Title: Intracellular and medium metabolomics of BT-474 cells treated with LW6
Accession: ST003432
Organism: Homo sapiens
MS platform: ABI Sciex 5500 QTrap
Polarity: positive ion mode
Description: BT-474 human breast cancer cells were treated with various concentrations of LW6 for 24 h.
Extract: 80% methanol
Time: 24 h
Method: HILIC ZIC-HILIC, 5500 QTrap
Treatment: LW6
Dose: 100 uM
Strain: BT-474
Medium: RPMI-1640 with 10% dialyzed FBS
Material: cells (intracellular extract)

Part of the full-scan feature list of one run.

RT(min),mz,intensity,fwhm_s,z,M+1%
4.38,86.096,4.0e6,21,-,-
4.38,69.070,2.7e6,15,-,-
4.74,122.027,2.0e4,13,-,-
5.09,69.070,1.6e4,5,-,-
5.30,69.070,2.2e3,11,-,-
5.92,122.027,8.8e4,21,-,-
6.34,90.055,7.7e6,18,-,-
6.95,76.039,2.7e6,14,-,-
8.74,60.080,1.6e3,32,-,-
9.18,60.080,9.8e3,3,-,-
10.05,60.080,9.7e5,20,-,-
